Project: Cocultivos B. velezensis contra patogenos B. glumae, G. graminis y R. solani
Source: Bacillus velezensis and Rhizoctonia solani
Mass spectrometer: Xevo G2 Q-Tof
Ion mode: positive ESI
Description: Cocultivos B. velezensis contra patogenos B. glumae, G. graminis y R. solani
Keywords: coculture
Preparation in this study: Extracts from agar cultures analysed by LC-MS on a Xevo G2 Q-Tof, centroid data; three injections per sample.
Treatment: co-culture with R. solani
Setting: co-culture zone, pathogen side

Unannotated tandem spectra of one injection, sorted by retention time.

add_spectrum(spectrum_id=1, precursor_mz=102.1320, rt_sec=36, data=[(58.067, 0.202), (58.075, 0.089), (72.084, 0.583), (74.100, 0.885), (75.101, 0.140), (78.048, 0.074), (102.130, 1.000)])

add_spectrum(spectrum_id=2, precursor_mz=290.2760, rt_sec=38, data=[(116.057, 0.134), (117.049, 0.026), (118.090, 0.235), (130.066, 0.025), (147.994, 0.044), (148.029, 0.038), (208.114, 0.024), (242.253, 1.000), (242.283, 0.033), (243.257, 0.174), (244.261, 0.035), (260.080, 0.062), (260.189, 0.032), (272.265, 0.038)])

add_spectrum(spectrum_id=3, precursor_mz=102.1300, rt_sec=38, data=[(58.068, 0.250), (59.070, 0.055), (72.086, 0.205), (74.016, 0.058), (74.100, 1.000), (75.102, 0.043), (77.041, 0.411), (79.058, 0.045), (79.066, 0.097), (102.130, 0.577)])

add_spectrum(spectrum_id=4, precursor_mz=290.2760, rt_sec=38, data=[(59.993, 0.033), (72.087, 0.030), (74.062, 0.025), (86.063, 0.034), (88.023, 0.280), (88.079, 1.000), (89.027, 0.026), (116.057, 0.307), (148.024, 0.057), (202.038, 0.025), (204.054, 0.028), (242.254, 0.812), (243.254, 0.116), (260.078, 0.127)])

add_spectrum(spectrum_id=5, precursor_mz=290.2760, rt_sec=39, data=[(116.055, 0.269), (118.093, 0.085), (120.082, 0.046), (130.069, 0.022), (134.070, 0.034), (149.016, 0.034), (176.067, 0.019), (202.040, 0.042), (242.252, 1.000), (243.253, 0.128), (244.249, 0.023), (260.084, 0.114), (261.092, 0.018), (290.276, 0.036)])

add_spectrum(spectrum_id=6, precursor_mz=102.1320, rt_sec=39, data=[(58.068, 0.059), (59.069, 0.048), (72.082, 0.302), (74.101, 0.989), (77.044, 0.633), (84.007, 0.054), (102.131, 1.000)])

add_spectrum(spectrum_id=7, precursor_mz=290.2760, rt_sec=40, data=[(74.063, 0.038), (88.025, 0.202), (88.079, 1.000), (116.057, 0.234), (118.092, 0.128), (120.081, 0.047), (184.087, 0.024), (202.037, 0.046), (204.055, 0.021), (242.254, 0.848), (243.260, 0.107), (260.086, 0.036), (272.259, 0.041), (290.273, 0.044)])

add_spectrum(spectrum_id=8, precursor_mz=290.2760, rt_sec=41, data=[(74.064, 0.019), (88.025, 0.151), (88.079, 1.000), (89.085, 0.015), (100.083, 0.020), (105.072, 0.028), (116.057, 0.123), (117.055, 0.029), (118.091, 0.103), (242.254, 0.688), (243.257, 0.132), (260.083, 0.028), (260.120, 0.029), (272.260, 0.048)])

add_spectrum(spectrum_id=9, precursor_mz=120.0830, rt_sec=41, data=[(65.041, 0.022), (75.026, 0.017), (77.042, 0.771), (78.043, 0.074), (79.045, 0.158), (80.053, 0.067), (91.057, 0.276), (92.064, 0.050), (102.049, 0.028), (103.058, 0.404), (104.061, 0.039), (107.064, 1.000), (108.070, 0.117), (120.085, 0.055)])

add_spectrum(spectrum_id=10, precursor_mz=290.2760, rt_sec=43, data=[(74.063, 0.047), (86.064, 0.012), (88.025, 0.018), (88.079, 1.000), (89.082, 0.022), (105.073, 0.020), (116.056, 0.030), (118.090, 0.135), (119.091, 0.013), (242.253, 0.748), (243.256, 0.117), (244.257, 0.013), (272.265, 0.021)])

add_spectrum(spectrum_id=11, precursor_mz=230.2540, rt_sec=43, data=[(70.070, 0.136), (115.058, 0.509), (118.067, 0.307), (128.060, 0.248), (130.070, 0.371), (143.077, 1.000), (144.082, 0.264), (145.088, 0.139), (146.064, 0.214), (157.089, 0.189), (158.099, 0.351), (167.077, 0.212), (168.088, 0.212), (183.096, 0.540)])

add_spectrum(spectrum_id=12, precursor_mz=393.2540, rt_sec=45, data=[(86.101, 0.021), (91.056, 0.019), (97.033, 0.012), (98.092, 0.013), (103.057, 0.011), (109.015, 0.020), (114.050, 0.013), (116.056, 0.013), (120.085, 0.122), (136.065, 0.030), (136.080, 0.022), (249.170, 0.013), (266.189, 0.038), (393.254, 1.000)])

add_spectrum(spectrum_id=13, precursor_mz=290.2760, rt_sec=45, data=[(74.062, 0.027), (84.049, 0.012), (88.027, 0.013), (88.079, 1.000), (89.081, 0.020), (104.075, 0.011), (118.089, 0.120), (119.093, 0.022), (120.960, 0.011), (242.253, 0.852), (243.257, 0.109), (272.268, 0.028), (290.279, 0.027)])

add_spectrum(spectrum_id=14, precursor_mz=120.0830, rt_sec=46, data=[(52.029, 0.030), (65.040, 0.027), (68.016, 0.040), (77.042, 1.000), (78.043, 0.120), (79.046, 0.048), (80.052, 0.080), (91.058, 0.297), (102.049, 0.052), (103.058, 0.469), (104.055, 0.084), (107.065, 0.299), (108.068, 0.033), (120.083, 0.086)])

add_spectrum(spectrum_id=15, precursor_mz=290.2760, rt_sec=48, data=[(82.072, 0.017), (88.079, 1.000), (89.082, 0.029), (115.058, 0.019), (118.089, 0.146), (120.955, 0.018), (135.059, 0.030), (141.056, 0.021), (147.988, 0.035), (156.978, 0.018), (184.079, 0.021), (232.993, 0.019), (242.253, 0.763), (243.256, 0.116)])

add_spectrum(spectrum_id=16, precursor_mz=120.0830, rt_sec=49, data=[(65.036, 0.096), (77.041, 1.000), (78.038, 0.027), (78.046, 0.070), (79.047, 0.091), (80.053, 0.074), (91.057, 0.394), (93.060, 0.041), (102.048, 0.059), (103.058, 0.567), (104.061, 0.054), (107.065, 0.127), (108.070, 0.037), (118.068, 0.095)])

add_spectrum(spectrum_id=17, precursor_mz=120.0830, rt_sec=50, data=[(77.041, 1.000), (78.035, 0.049), (78.046, 0.051), (80.052, 0.073), (80.937, 0.091), (91.057, 0.307), (102.050, 0.024), (103.059, 0.393), (103.134, 0.016), (104.058, 0.041), (107.064, 0.095), (108.075, 0.018), (118.067, 0.109), (120.086, 0.048)])

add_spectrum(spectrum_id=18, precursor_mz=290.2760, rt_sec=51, data=[(74.063, 0.017), (86.064, 0.016), (88.079, 1.000), (89.081, 0.040), (118.090, 0.133), (119.092, 0.013), (120.959, 0.013), (122.086, 0.016), (229.068, 0.012), (242.253, 0.756), (243.256, 0.102), (244.260, 0.013), (272.266, 0.020), (290.272, 0.029)])

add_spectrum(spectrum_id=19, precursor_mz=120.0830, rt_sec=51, data=[(77.042, 1.000), (78.034, 0.097), (78.048, 0.023), (79.046, 0.033), (80.054, 0.130), (80.086, 0.019), (81.055, 0.017), (91.057, 0.417), (92.059, 0.023), (93.074, 0.043), (102.052, 0.079), (103.058, 0.435), (107.063, 0.122), (120.087, 0.026)])

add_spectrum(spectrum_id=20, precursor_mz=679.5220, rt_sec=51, data=[(100.116, 0.438), (182.159, 0.263), (209.169, 0.821), (210.155, 1.000), (211.154, 0.099), (226.199, 0.099), (326.285, 0.148), (336.238, 0.151), (435.342, 0.121), (436.331, 0.083), (452.367, 0.119), (552.466, 0.088), (661.507, 0.155), (679.522, 0.869)])

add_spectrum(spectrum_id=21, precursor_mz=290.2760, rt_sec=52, data=[(72.049, 0.038), (74.063, 0.047), (84.047, 0.029), (88.079, 1.000), (89.084, 0.055), (90.050, 0.031), (106.079, 0.023), (115.033, 0.033), (118.090, 0.160), (136.081, 0.046), (201.021, 0.027), (218.097, 0.025), (242.252, 0.738), (243.258, 0.129)])

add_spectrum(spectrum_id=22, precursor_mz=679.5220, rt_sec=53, data=[(182.157, 0.207), (209.169, 0.600), (210.154, 0.784), (211.158, 0.083), (226.195, 0.097), (326.286, 0.161), (336.234, 0.157), (435.340, 0.122), (436.332, 0.078), (452.364, 0.129), (453.360, 0.083), (552.456, 0.078), (661.509, 0.178), (679.519, 1.000)])

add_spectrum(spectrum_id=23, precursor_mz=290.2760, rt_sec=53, data=[(74.064, 0.051), (84.048, 0.042), (86.066, 0.023), (88.079, 1.000), (89.081, 0.028), (118.089, 0.139), (130.994, 0.025), (136.076, 0.040), (200.081, 0.031), (214.967, 0.024), (230.085, 0.027), (242.253, 0.811), (243.257, 0.082), (272.262, 0.024)])

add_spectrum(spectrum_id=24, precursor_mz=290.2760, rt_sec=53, data=[(74.064, 0.043), (88.079, 1.000), (91.059, 0.028), (98.979, 0.018), (107.048, 0.034), (112.984, 0.024), (118.090, 0.160), (119.092, 0.020), (130.993, 0.023), (136.078, 0.060), (170.097, 0.020), (210.224, 0.038), (242.253, 0.834), (243.256, 0.136)])

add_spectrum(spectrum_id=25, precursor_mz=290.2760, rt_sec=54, data=[(72.083, 0.021), (74.062, 0.046), (84.045, 0.022), (88.078, 1.000), (89.081, 0.023), (91.058, 0.050), (118.090, 0.128), (119.052, 0.033), (122.083, 0.028), (123.050, 0.036), (136.079, 0.032), (242.253, 0.730), (243.258, 0.116), (290.274, 0.021)])

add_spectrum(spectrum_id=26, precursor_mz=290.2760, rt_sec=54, data=[(74.063, 0.027), (86.066, 0.013), (88.079, 1.000), (89.083, 0.032), (91.058, 0.026), (118.089, 0.146), (119.050, 0.025), (123.048, 0.035), (130.993, 0.017), (136.078, 0.044), (242.254, 0.766), (243.257, 0.137), (272.262, 0.022), (290.273, 0.039)])

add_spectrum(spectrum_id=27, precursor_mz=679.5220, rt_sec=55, data=[(182.158, 0.254), (209.169, 0.725), (210.154, 0.879), (211.158, 0.082), (226.196, 0.090), (326.285, 0.169), (336.234, 0.199), (337.224, 0.081), (435.339, 0.151), (436.330, 0.084), (452.365, 0.159), (552.454, 0.095), (661.508, 0.208), (679.519, 1.000)])

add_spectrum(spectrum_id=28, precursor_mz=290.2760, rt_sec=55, data=[(71.089, 0.016), (74.064, 0.020), (88.079, 1.000), (89.081, 0.039), (91.058, 0.030), (112.987, 0.020), (118.089, 0.115), (122.084, 0.023), (123.050, 0.018), (136.077, 0.066), (242.253, 0.808), (243.258, 0.104), (272.261, 0.020), (290.275, 0.037)])

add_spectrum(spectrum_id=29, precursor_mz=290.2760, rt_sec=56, data=[(74.064, 0.057), (86.061, 0.029), (88.079, 1.000), (89.082, 0.047), (91.057, 0.033), (100.075, 0.026), (118.090, 0.165), (119.055, 0.025), (130.995, 0.036), (136.080, 0.050), (242.253, 0.892), (243.256, 0.106), (272.264, 0.038), (290.278, 0.030)])

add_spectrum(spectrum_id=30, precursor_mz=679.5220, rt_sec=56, data=[(100.115, 0.358), (182.158, 0.264), (209.169, 0.774), (210.155, 0.997), (211.156, 0.088), (226.196, 0.126), (228.165, 0.097), (326.286, 0.197), (336.235, 0.187), (435.340, 0.150), (452.368, 0.142), (453.358, 0.101), (661.511, 0.185), (679.523, 1.000)])

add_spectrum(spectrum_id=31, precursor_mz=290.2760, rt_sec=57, data=[(74.063, 0.044), (85.104, 0.011), (86.062, 0.013), (88.079, 1.000), (89.083, 0.046), (118.089, 0.161), (119.094, 0.011), (122.086, 0.014), (136.077, 0.012), (242.253, 0.849), (243.256, 0.129), (244.256, 0.012), (272.264, 0.020), (290.272, 0.012)])

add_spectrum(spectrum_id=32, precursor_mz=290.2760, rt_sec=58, data=[(74.063, 0.036), (88.079, 1.000), (89.082, 0.033), (118.089, 0.127), (136.079, 0.015), (242.254, 0.792), (243.257, 0.144), (244.259, 0.012), (272.262, 0.024), (290.273, 0.025)])

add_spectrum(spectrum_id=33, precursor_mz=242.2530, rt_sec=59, data=[(84.048, 1.000), (86.100, 0.430), (88.079, 0.142), (91.058, 0.230), (98.054, 0.082), (98.065, 0.131), (103.056, 0.139), (106.066, 0.157), (120.084, 0.302), (124.081, 0.225), (134.064, 0.229), (152.075, 0.115), (153.072, 0.087), (154.077, 0.242)])

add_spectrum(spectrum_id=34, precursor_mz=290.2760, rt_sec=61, data=[(74.064, 0.039), (88.079, 1.000), (89.082, 0.029), (118.089, 0.133), (122.084, 0.017), (136.079, 0.011), (242.253, 0.704), (243.257, 0.126), (272.266, 0.019), (290.275, 0.019)])

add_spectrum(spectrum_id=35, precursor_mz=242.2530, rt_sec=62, data=[(70.070, 0.318), (84.047, 1.000), (86.099, 0.230), (91.058, 0.156), (98.063, 0.445), (103.059, 0.390), (120.084, 0.827), (124.078, 0.152), (126.055, 0.133), (130.065, 0.159), (135.070, 0.142), (152.070, 0.203), (153.071, 0.233), (154.077, 0.539)])

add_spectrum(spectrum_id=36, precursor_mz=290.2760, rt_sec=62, data=[(74.063, 0.041), (86.062, 0.010), (88.079, 1.000), (89.081, 0.033), (118.090, 0.126), (122.085, 0.014), (136.079, 0.018), (242.253, 0.745), (243.254, 0.113), (272.263, 0.017)])

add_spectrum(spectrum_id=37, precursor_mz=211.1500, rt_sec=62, data=[(70.069, 1.000), (70.096, 0.073), (71.070, 0.088), (72.050, 0.079), (86.099, 0.256), (96.086, 0.071), (97.080, 0.171), (98.063, 0.601), (112.074, 0.080), (114.094, 0.081), (125.077, 0.071), (138.132, 0.476), (153.068, 0.105), (154.077, 0.375)])

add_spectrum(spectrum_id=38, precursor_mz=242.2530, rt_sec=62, data=[(70.068, 0.426), (83.044, 0.114), (84.048, 0.931), (86.099, 0.654), (88.079, 0.354), (91.056, 0.469), (98.062, 0.485), (103.058, 0.351), (120.084, 1.000), (124.079, 0.256), (126.056, 0.145), (151.055, 0.125), (153.071, 0.219), (154.078, 0.580)])

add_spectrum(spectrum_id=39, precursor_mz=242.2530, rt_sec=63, data=[(70.069, 0.472), (84.048, 0.791), (85.067, 0.094), (86.100, 0.259), (88.080, 0.146), (91.057, 0.215), (98.047, 0.086), (98.063, 0.603), (103.056, 0.399), (120.084, 1.000), (126.054, 0.135), (126.082, 0.150), (153.070, 0.278), (154.077, 0.581)])

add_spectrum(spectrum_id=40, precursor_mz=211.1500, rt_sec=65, data=[(70.068, 1.000), (72.047, 0.110), (86.100, 0.149), (94.065, 0.057), (97.080, 0.044), (98.062, 0.568), (110.069, 0.039), (114.094, 0.140), (125.075, 0.103), (138.132, 0.415), (139.134, 0.057), (153.071, 0.152), (154.077, 0.260), (155.157, 0.044)])

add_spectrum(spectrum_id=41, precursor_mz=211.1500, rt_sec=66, data=[(70.068, 1.000), (71.071, 0.081), (72.047, 0.158), (86.099, 0.288), (98.064, 0.589), (110.061, 0.101), (114.093, 0.117), (125.075, 0.104), (138.131, 0.407), (139.134, 0.109), (141.076, 0.085), (153.069, 0.096), (154.077, 0.394), (183.151, 0.079)])

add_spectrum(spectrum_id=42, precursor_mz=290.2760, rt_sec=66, data=[(74.064, 0.016), (88.079, 1.000), (89.082, 0.038), (91.058, 0.014), (118.090, 0.125), (119.091, 0.022), (122.090, 0.031), (128.061, 0.011), (158.061, 0.013), (178.078, 0.012), (242.253, 0.785), (243.256, 0.110), (272.263, 0.024), (290.277, 0.029)])

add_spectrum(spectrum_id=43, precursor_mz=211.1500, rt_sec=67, data=[(70.068, 1.000), (71.073, 0.046), (72.050, 0.079), (86.100, 0.275), (97.044, 0.062), (97.076, 0.070), (98.062, 0.579), (110.062, 0.081), (114.094, 0.097), (137.076, 0.076), (138.131, 0.375), (139.136, 0.047), (153.069, 0.096), (154.078, 0.357)])

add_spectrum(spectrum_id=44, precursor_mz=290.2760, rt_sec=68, data=[(74.063, 0.036), (86.061, 0.016), (88.022, 0.024), (88.079, 1.000), (89.082, 0.041), (118.090, 0.145), (120.085, 0.029), (122.089, 0.018), (130.068, 0.034), (158.065, 0.022), (242.253, 0.789), (242.289, 0.031), (243.256, 0.145), (272.258, 0.039)])

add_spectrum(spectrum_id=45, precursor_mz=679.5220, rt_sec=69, data=[(100.114, 0.347), (139.090, 0.094), (182.158, 0.272), (209.170, 0.813), (210.156, 1.000), (211.156, 0.189), (226.198, 0.181), (309.255, 0.138), (326.290, 0.334), (327.291, 0.087), (435.336, 0.188), (552.468, 0.130), (661.518, 0.104), (679.520, 0.915)])

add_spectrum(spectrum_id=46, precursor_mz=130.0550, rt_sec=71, data=[(77.043, 0.099), (79.001, 0.058), (79.057, 0.043), (84.047, 1.000), (84.951, 0.066), (85.050, 0.072), (87.022, 0.046), (91.058, 0.174), (103.057, 0.120), (113.015, 0.118), (117.063, 0.143)])

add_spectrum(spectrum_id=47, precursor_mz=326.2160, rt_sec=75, data=[(70.069, 0.023), (167.077, 0.025), (168.085, 1.000), (169.089, 0.165), (170.098, 0.154), (171.106, 0.024), (209.876, 0.041), (212.149, 0.679), (213.152, 0.062), (227.094, 0.035), (227.890, 0.036), (282.153, 0.143), (283.157, 0.021), (326.217, 0.336)])

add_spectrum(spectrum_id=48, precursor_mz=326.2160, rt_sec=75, data=[(153.105, 0.012), (167.075, 0.045), (168.083, 1.000), (169.088, 0.162), (170.101, 0.119), (194.097, 0.015), (209.880, 0.074), (212.148, 0.581), (213.151, 0.077), (227.093, 0.087), (227.889, 0.025), (282.153, 0.218), (283.155, 0.025), (326.216, 0.303)])

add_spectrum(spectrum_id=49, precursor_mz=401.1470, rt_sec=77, data=[(73.067, 0.351), (84.047, 0.136), (101.063, 0.194), (102.061, 0.127), (114.058, 0.113), (120.090, 0.109), (136.043, 0.123), (137.965, 0.100), (139.041, 0.192), (145.054, 1.000), (169.052, 0.104), (169.997, 0.104), (253.950, 0.250), (359.126, 0.173)])

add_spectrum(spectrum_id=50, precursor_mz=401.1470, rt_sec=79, data=[(73.068, 0.448), (80.053, 0.173), (81.038, 0.117), (101.062, 0.167), (110.064, 0.091), (145.054, 1.000), (145.086, 0.148), (151.038, 0.292), (170.993, 0.096), (213.043, 0.175), (264.277, 0.091), (266.102, 0.122), (283.058, 0.094), (329.096, 0.114)])

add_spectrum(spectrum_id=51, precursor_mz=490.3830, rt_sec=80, data=[(60.046, 0.150), (81.072, 0.218), (93.072, 0.174), (95.088, 0.276), (109.106, 0.210), (121.103, 0.143), (278.291, 0.193), (279.293, 0.113), (290.293, 0.540), (308.300, 1.000), (309.303, 0.246), (326.311, 0.755), (327.316, 0.120), (344.321, 0.142)])

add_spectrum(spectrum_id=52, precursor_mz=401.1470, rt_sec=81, data=[(123.043, 0.036), (138.060, 0.047), (145.053, 1.000), (146.059, 0.060), (147.085, 0.035), (151.037, 0.523), (151.070, 0.035), (185.044, 0.246), (186.052, 0.065), (206.090, 0.053), (213.041, 0.091), (257.027, 0.142), (257.104, 0.055), (285.100, 0.052)])

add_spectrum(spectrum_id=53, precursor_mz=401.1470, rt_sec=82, data=[(55.056, 0.036), (73.067, 0.370), (101.062, 0.187), (123.045, 0.116), (131.067, 0.034), (139.041, 0.051), (145.053, 1.000), (146.058, 0.045), (151.041, 0.314), (185.044, 0.131), (200.956, 0.033), (257.025, 0.058), (257.098, 0.039), (329.082, 0.034)])

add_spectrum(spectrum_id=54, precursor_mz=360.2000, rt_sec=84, data=[(73.070, 0.095), (79.058, 0.147), (103.057, 0.546), (105.072, 0.071), (107.052, 0.174), (131.053, 0.121), (168.086, 0.427), (169.086, 0.072), (170.098, 0.079), (182.100, 0.095), (212.148, 1.000), (213.153, 0.127), (316.144, 0.133), (360.201, 0.182)])

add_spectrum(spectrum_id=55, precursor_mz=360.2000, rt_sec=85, data=[(73.067, 0.053), (77.040, 0.078), (79.057, 0.131), (103.057, 0.728), (107.052, 0.230), (131.054, 0.079), (145.053, 0.071), (168.084, 0.513), (169.088, 0.055), (170.086, 0.090), (212.148, 1.000), (213.151, 0.151), (316.135, 0.085), (360.205, 0.228)])

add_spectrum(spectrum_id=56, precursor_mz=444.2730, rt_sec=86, data=[(59.995, 0.037), (88.026, 0.231), (90.023, 0.030), (91.060, 0.045), (105.074, 0.039), (116.056, 0.452), (118.052, 0.034), (150.048, 0.037), (154.024, 0.032), (155.073, 0.059), (174.048, 0.030), (202.107, 0.044), (398.247, 0.028), (444.269, 1.000)])

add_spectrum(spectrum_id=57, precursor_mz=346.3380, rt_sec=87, data=[(109.102, 0.043), (266.286, 0.072), (268.302, 0.052), (280.303, 0.278), (282.321, 0.342), (283.327, 0.036), (284.293, 0.068), (292.304, 0.545), (293.306, 0.078), (298.314, 0.445), (299.317, 0.053), (310.314, 1.000), (311.320, 0.199), (328.329, 0.040)])

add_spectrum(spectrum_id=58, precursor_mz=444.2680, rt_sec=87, data=[(84.048, 0.078), (88.024, 0.328), (91.059, 0.061), (116.055, 0.131), (144.073, 0.042), (148.036, 0.044), (157.046, 0.048), (166.047, 0.052), (174.059, 0.044), (201.169, 0.045), (311.262, 0.072), (317.132, 0.039), (398.254, 0.061), (444.267, 1.000)])

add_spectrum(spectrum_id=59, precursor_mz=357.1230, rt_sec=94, data=[(71.014, 0.134), (73.067, 0.335), (89.027, 0.127), (96.012, 0.218), (97.030, 0.219), (109.101, 0.143), (111.005, 0.249), (113.037, 1.000), (115.043, 0.119), (152.068, 0.155), (154.091, 0.114), (189.084, 0.170), (194.121, 0.101), (268.094, 0.143)])

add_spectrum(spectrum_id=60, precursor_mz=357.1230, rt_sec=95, data=[(69.039, 0.065), (73.067, 0.118), (89.028, 0.062), (96.010, 0.302), (97.030, 0.166), (112.051, 0.102), (113.037, 1.000), (114.039, 0.071), (115.058, 0.071), (127.041, 0.158), (129.020, 0.077), (161.069, 0.111), (184.093, 0.077), (226.955, 0.065)])

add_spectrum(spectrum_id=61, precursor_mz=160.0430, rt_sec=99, data=[(77.042, 0.159), (78.999, 0.232), (89.041, 1.000), (90.041, 0.138), (92.054, 0.156), (115.057, 0.167), (116.056, 0.459), (117.040, 0.104), (132.063, 0.043), (144.052, 0.201)])

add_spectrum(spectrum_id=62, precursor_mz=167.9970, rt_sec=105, data=[(71.934, 0.142), (72.938, 0.158), (77.041, 0.154), (80.053, 0.141), (89.940, 0.084), (94.032, 0.309), (96.963, 0.165), (108.006, 0.238), (109.015, 0.266), (110.022, 0.098), (124.024, 0.182), (135.018, 1.000), (136.025, 0.428), (167.995, 0.134)])

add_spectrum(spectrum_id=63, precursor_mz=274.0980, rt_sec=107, data=[(82.059, 0.230), (96.966, 0.134), (113.964, 0.132), (128.967, 0.115), (129.078, 0.154), (131.094, 0.109), (132.909, 0.881), (133.916, 0.520), (149.910, 1.000), (150.919, 0.410), (151.928, 0.405), (167.922, 0.520), (177.900, 0.212), (194.052, 0.137)])

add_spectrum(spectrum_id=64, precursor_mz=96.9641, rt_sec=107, data=[(62.965, 0.259), (77.046, 0.069), (80.976, 1.000)])

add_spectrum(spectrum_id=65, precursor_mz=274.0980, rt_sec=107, data=[(84.051, 0.118), (97.032, 0.151), (111.011, 0.104), (129.000, 0.064), (130.976, 0.061), (131.920, 0.153), (132.908, 0.604), (133.913, 0.916), (138.985, 0.074), (149.909, 1.000), (150.917, 0.525), (151.928, 0.167), (167.923, 0.586), (168.930, 0.170)])

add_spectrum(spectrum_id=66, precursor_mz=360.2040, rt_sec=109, data=[(77.042, 0.103), (79.057, 0.188), (86.060, 0.073), (91.057, 0.135), (103.058, 0.238), (105.072, 1.000), (106.077, 0.082), (112.073, 0.113), (113.976, 0.051), (114.052, 0.077), (118.120, 0.055), (146.063, 0.069), (248.946, 0.051), (282.811, 0.099)])

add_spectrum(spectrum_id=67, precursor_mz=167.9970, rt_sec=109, data=[(55.935, 0.081), (66.036, 0.283), (71.932, 0.170), (72.939, 0.213), (78.038, 0.086), (80.052, 0.096), (89.943, 0.197), (94.030, 1.000), (96.965, 0.954), (108.008, 0.139), (109.013, 0.094), (122.027, 0.360), (127.059, 0.086), (135.017, 0.164)])

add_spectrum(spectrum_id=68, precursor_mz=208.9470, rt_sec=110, data=[(95.992, 0.101), (96.964, 1.000), (108.003, 0.186), (120.953, 0.170), (122.011, 0.409), (124.020, 0.164), (126.952, 0.237), (135.017, 0.686), (136.023, 0.213), (137.028, 0.097), (140.055, 0.148), (165.979, 0.097), (167.994, 0.390), (168.015, 0.101)])

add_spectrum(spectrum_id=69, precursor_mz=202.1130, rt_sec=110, data=[(53.040, 0.206), (55.054, 0.127), (73.068, 1.000), (73.939, 0.154), (77.042, 0.118), (91.058, 0.127), (93.072, 0.246), (117.067, 0.127), (122.957, 0.132), (130.063, 0.136), (134.901, 0.171), (137.159, 0.202), (174.047, 0.118), (174.096, 0.118)])

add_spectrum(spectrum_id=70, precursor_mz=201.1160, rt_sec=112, data=[(53.044, 0.073), (55.057, 0.046), (72.938, 0.059), (73.068, 1.000), (74.072, 0.108), (79.057, 0.032), (89.039, 0.035), (94.026, 0.041), (96.965, 0.065), (109.101, 0.040), (113.968, 0.046), (115.061, 0.036), (132.048, 0.038), (142.041, 0.033)])

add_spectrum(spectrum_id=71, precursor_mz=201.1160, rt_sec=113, data=[(55.062, 0.039), (56.063, 0.036), (72.940, 0.135), (73.068, 1.000), (74.072, 0.098), (74.990, 0.034), (88.986, 0.048), (89.942, 0.039), (97.968, 0.034), (115.056, 0.108), (130.068, 0.057), (132.084, 0.046), (143.031, 0.039), (157.006, 0.037)])

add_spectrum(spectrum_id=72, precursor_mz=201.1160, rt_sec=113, data=[(55.051, 0.035), (55.059, 0.106), (72.939, 0.186), (73.068, 1.000), (74.070, 0.084), (80.938, 0.040), (94.034, 0.043), (96.964, 0.088), (105.065, 0.067), (122.023, 0.057), (127.064, 0.037), (129.072, 0.037), (140.952, 0.043), (157.987, 0.066)])

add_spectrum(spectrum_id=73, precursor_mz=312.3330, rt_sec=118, data=[(71.930, 0.185), (72.941, 0.167), (89.944, 0.431), (96.965, 0.592), (111.990, 0.097), (112.961, 1.000), (113.968, 0.141), (114.973, 0.101), (130.973, 0.139), (203.986, 0.141), (210.889, 0.205), (212.868, 0.109), (227.885, 0.157), (294.322, 0.097)])

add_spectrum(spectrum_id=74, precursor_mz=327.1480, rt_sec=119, data=[(126.050, 0.091), (141.073, 0.070), (149.906, 0.100), (167.058, 0.075), (169.066, 0.093), (172.869, 0.069), (209.067, 0.083), (209.080, 0.065), (209.878, 1.000), (210.880, 0.139), (227.887, 0.275), (245.899, 0.153), (282.319, 0.144), (283.065, 0.135)])

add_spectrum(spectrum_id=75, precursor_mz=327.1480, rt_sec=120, data=[(137.084, 0.108), (141.067, 0.057), (143.110, 0.143), (143.121, 0.090), (167.073, 0.084), (167.923, 0.070), (168.084, 0.062), (172.868, 0.072), (198.937, 0.234), (207.888, 0.087), (209.879, 1.000), (210.878, 0.091), (227.890, 0.405), (246.905, 0.059)])

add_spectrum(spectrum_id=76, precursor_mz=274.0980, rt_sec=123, data=[(56.052, 0.022), (68.050, 0.024), (73.068, 0.077), (84.047, 1.000), (85.049, 0.062), (86.062, 0.074), (87.045, 0.022), (102.058, 0.021), (132.906, 0.144), (133.917, 0.137), (149.912, 0.089), (150.918, 0.081), (151.927, 0.044), (167.921, 0.029)])

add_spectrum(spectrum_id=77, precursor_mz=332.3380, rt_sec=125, data=[(82.075, 0.016), (85.049, 0.019), (91.057, 1.000), (92.061, 0.110), (112.073, 0.018), (123.120, 0.016), (147.103, 0.019), (185.043, 0.018), (240.275, 0.236), (241.276, 0.028), (250.846, 0.014), (258.901, 0.052), (268.845, 0.014), (332.336, 0.038)])

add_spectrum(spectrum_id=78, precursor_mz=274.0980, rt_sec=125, data=[(55.057, 0.018), (73.069, 0.132), (78.930, 0.025), (84.047, 1.000), (85.051, 0.058), (86.062, 0.041), (101.063, 0.026), (130.054, 0.029), (132.909, 0.096), (133.915, 0.107), (149.912, 0.037), (150.916, 0.027), (151.926, 0.019), (167.921, 0.019)])

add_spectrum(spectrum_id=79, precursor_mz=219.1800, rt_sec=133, data=[(91.058, 0.107), (97.035, 0.088), (105.072, 0.184), (119.090, 0.439), (119.868, 0.258), (120.956, 0.592), (121.100, 0.189), (123.095, 0.079), (127.063, 0.119), (128.067, 0.110), (138.968, 0.200), (145.068, 0.084), (162.139, 0.220), (203.144, 1.000)])

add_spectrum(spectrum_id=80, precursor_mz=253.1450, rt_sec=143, data=[(73.066, 0.121), (91.057, 1.000), (94.077, 0.079), (95.052, 0.093), (104.962, 0.069), (115.057, 0.250), (127.058, 0.069), (129.069, 0.121), (160.046, 0.071), (165.078, 0.112), (168.082, 0.071), (180.084, 0.406), (181.062, 0.088), (194.099, 0.100)])

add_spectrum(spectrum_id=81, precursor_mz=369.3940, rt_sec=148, data=[(69.073, 0.063), (81.074, 0.041), (95.089, 0.089), (105.031, 0.067), (105.073, 0.075), (109.104, 0.079), (138.968, 0.055), (157.017, 0.051), (201.885, 0.103), (209.876, 0.047), (240.881, 0.055), (287.862, 0.150), (324.334, 1.000), (325.337, 0.314)])

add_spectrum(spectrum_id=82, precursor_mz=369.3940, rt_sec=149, data=[(83.050, 0.045), (95.053, 0.042), (95.087, 0.093), (98.061, 0.045), (105.071, 0.093), (117.073, 0.122), (124.119, 0.048), (128.873, 0.045), (202.125, 0.065), (213.895, 0.044), (227.891, 0.055), (287.861, 0.115), (324.332, 1.000), (325.336, 0.179)])

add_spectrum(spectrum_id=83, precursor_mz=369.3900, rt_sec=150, data=[(84.050, 0.043), (95.089, 0.106), (105.072, 0.242), (128.058, 0.049), (156.977, 0.081), (198.930, 0.067), (216.260, 0.056), (241.051, 0.049), (243.161, 0.091), (253.137, 0.062), (257.103, 0.043), (270.847, 0.186), (324.326, 1.000), (325.332, 0.403)])

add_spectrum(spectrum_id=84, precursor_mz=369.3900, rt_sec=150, data=[(81.037, 0.057), (94.923, 0.059), (95.088, 0.146), (97.063, 0.058), (105.074, 0.252), (109.108, 0.149), (124.089, 0.067), (128.075, 0.070), (172.864, 0.143), (216.972, 0.152), (273.015, 0.077), (287.859, 0.113), (324.332, 1.000), (325.336, 0.238)])

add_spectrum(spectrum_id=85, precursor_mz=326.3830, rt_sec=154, data=[(112.957, 0.056), (139.042, 0.056), (167.927, 0.056), (180.922, 0.115), (186.227, 1.000), (187.234, 0.139), (198.934, 0.592), (209.878, 0.601), (210.880, 0.049), (224.007, 0.063), (227.890, 0.426), (245.907, 0.072), (265.951, 0.047), (326.386, 0.948)])

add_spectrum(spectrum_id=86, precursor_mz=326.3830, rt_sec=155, data=[(94.071, 0.040), (105.076, 0.068), (113.031, 0.077), (168.086, 0.046), (180.924, 0.097), (186.224, 0.521), (187.228, 0.058), (198.937, 0.278), (199.934, 0.069), (209.879, 0.361), (210.884, 0.046), (227.891, 0.135), (227.932, 0.039), (326.383, 1.000)])

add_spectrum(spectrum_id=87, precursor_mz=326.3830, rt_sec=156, data=[(133.057, 0.050), (144.092, 0.053), (168.089, 0.050), (180.927, 0.209), (184.208, 0.099), (186.226, 0.854), (187.228, 0.053), (198.934, 0.546), (207.891, 0.116), (209.877, 0.707), (216.937, 0.081), (226.882, 0.107), (227.889, 0.462), (326.383, 1.000)])

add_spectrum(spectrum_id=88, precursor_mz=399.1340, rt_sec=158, data=[(73.067, 1.000), (86.097, 0.133), (88.946, 0.106), (145.053, 0.323), (165.105, 0.135), (199.023, 0.135), (201.115, 0.279), (227.055, 0.173), (239.097, 0.364), (268.927, 0.110), (318.866, 0.105), (318.876, 0.175), (318.890, 0.171), (336.888, 0.221)])

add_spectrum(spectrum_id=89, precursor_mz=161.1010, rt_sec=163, data=[(77.042, 0.661), (91.057, 0.424), (103.058, 0.544), (105.073, 0.472), (115.058, 0.458), (116.064, 0.125), (117.073, 0.412), (121.068, 0.408), (127.059, 0.361), (128.065, 0.271), (131.053, 1.000), (132.055, 0.144), (145.068, 0.715), (146.075, 0.557)])

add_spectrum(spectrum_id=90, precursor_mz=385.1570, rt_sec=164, data=[(73.067, 0.699), (101.065, 0.186), (105.072, 1.000), (127.052, 0.269), (145.049, 0.737), (186.114, 0.235), (201.117, 0.631), (225.136, 0.248), (241.101, 0.263), (246.100, 0.188), (258.911, 0.188), (276.914, 0.233), (287.860, 0.325), (324.330, 0.342)])

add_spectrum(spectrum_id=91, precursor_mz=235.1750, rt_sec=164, data=[(83.060, 0.143), (104.961, 0.813), (104.974, 0.172), (105.072, 0.144), (106.074, 0.140), (120.957, 1.000), (122.972, 0.166), (132.908, 0.206), (132.961, 0.156), (138.968, 0.599), (149.906, 0.299), (150.969, 0.150), (155.067, 0.144), (159.121, 0.110)])
